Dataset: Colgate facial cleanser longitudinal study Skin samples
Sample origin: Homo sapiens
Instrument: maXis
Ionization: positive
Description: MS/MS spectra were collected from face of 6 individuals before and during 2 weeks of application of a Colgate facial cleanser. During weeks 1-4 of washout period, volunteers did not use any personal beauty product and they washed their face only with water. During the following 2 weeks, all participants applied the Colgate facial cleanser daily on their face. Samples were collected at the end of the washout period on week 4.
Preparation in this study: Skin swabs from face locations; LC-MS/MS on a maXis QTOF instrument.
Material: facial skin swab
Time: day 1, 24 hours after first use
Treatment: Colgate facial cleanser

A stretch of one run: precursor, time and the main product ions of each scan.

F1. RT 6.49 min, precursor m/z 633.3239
strong (>30%): 633.3248
medium (5-30%): 513.3776
weak (<5%): 514.3759 553.4241 337.1002 221.1403 553.3690 107.0829 265.1772 118.0885 161.1293 631.3460 553.3435 227.1914 194.1133 291.1503 387.2585 453.3280 630.3583 265.1116 189.0340 554.4378 467.2977 251.0639 469.3481 455.3152 160.0749 181.1001 415.3531 468.9479 631.4678 556.4381 529.3835 133.0851 263.1534 631.4144

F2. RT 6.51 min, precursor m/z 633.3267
strong (>30%): 633.3277
medium (5-30%): 553.4314 513.3820 554.4340
weak (<5%): 631.4556 117.0906 281.2518 175.0753 221.1336 271.2632 237.2205 127.1496 349.1782 133.1024 289.2616 490.2773 193.1614 200.1088 227.1554 219.1323 509.3565 131.0722 215.1502 265.1623 95.0838 183.2077 177.0944 133.0882 613.4368 305.1631 202.0402 297.2188 435.3136 615.4460 178.1184 363.1232

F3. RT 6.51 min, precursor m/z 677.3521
strong (>30%): 677.3465
medium (5-30%): 557.3998 597.4506 558.4076 133.0845 123.0826 325.2366 377.2551
weak (<5%): 265.1630 329.1994 191.0705 299.1537 255.2146 241.1816 309.1877 225.1277 408.3434 204.1591 285.2212 457.1979 215.1466 576.4263 284.2654 111.1163 227.1331 449.3128 641.4342 157.1211 366.2750 463.2294 675.4125 177.1126 189.1049 369.2500 592.3752 275.1653

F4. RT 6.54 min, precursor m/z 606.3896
strong (>30%): 175.1096 89.0617 303.2866 215.1529 173.1375 231.1721 513.2665 347.2180 496.2440 85.0670 191.1827 587.3613 219.1395 225.1457 217.2046 201.1669 133.1016 429.2489 589.4224 104.0706 179.1075 205.0764 435.3229 570.3773 132.0845 139.1111 360.2126 427.2013 575.4240 279.2272 431.2247 181.1204 431.2895 397.3073 280.1656 237.1466

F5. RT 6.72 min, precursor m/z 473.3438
strong (>30%): 391.3403 473.3436
medium (5-30%): 392.3445 195.1221 133.0874 393.3458 89.0604
weak (<5%): 177.1122 107.0707 197.1306 391.2791 196.1208 85.1000 178.1138 99.1207 241.2449

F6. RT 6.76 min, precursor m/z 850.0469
strong (>30%): 808.0007
medium (5-30%): 850.0397 809.0049 675.9751 236.9618 543.9529 810.0074 563.9648
weak (<5%): 413.3170 515.2687 471.9620 493.2782 234.9638 245.9385 283.2599 655.9772 411.9407 339.9386 228.9082 472.0772 299.9246 248.9115 175.9849 583.9684 319.9255 470.9797 155.9802 693.9872 451.9604 461.3374 80.9570 318.9132 214.9595 320.9264 120.0835 259.9516

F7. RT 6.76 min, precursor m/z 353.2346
strong (>30%): 351.2497
medium (5-30%): 99.1199 331.3061 113.1336 85.1010 95.0904 127.1465 241.0920 117.0731 319.1630 259.1689 254.1396 142.1693 177.1216 332.3020 239.2367 336.2678 209.1551

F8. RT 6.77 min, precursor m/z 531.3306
strong (>30%): 391.3382 452.3889
medium (5-30%): 255.2291 435.3637 195.1198 529.3477 239.1473 177.1161 201.1644 453.4030 469.3497 392.3482 516.3771 95.0835 436.3760 409.3077 223.1451 243.2160 341.3016 107.0833 330.2033 406.3078 253.1452 451.3306 161.0955 359.2236 321.2519 264.1791 327.2900 333.2098 227.1860
weak (<5%): 362.2457 173.1287 381.2345 133.1012 421.2976

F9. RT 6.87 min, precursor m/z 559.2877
strong (>30%): 559.2861
medium (5-30%): 479.3939 177.1102
weak (<5%): 133.0863 89.0576 480.3947 285.2766 439.3388 283.1732 435.3631 499.3430 130.0855 329.3081 335.2622 497.3943 201.1279 119.0881 479.3217 480.3128 111.1229 87.0451 221.1378 360.2527 557.3468 125.0954 297.2477 303.2244 113.1282 142.9389 365.2738 415.2393 392.2777 147.1259 239.1519 391.3308 455.3342

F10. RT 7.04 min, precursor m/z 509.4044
strong (>30%): 509.4089 327.2055 133.0866 255.2358 177.1132 89.0602
medium (5-30%): 221.1387 271.2644 256.2384 183.2083 315.2866 328.2041 465.3855 178.1185 132.1073 211.1299 283.1751 239.1562 245.1578 272.2657 473.3484 117.0938 134.0952 143.0779 227.2502 491.3850 471.3519 427.3368 229.1437 161.1156 114.1356 227.2136 218.1702
weak (<5%): 374.2975 385.1631 494.3726

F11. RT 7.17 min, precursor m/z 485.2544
strong (>30%): 485.2502
medium (5-30%): 195.1208 405.3569
weak (<5%): 275.0850 483.3235 406.3600 133.0824 482.8120 196.1292 142.9444 177.1137 361.2786 308.2345 435.0610 109.0652 175.0768 483.2780 97.0995 245.1394 197.1310 227.1313 187.1480 157.0849 151.0940 337.2103 406.3038 231.1256 382.3995 465.2531 405.2892 165.1245 469.3087 425.3429 293.2095 427.2858 249.2138

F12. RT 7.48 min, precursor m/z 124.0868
strong (>30%): 124.0868
medium (5-30%): 123.9624 123.1159
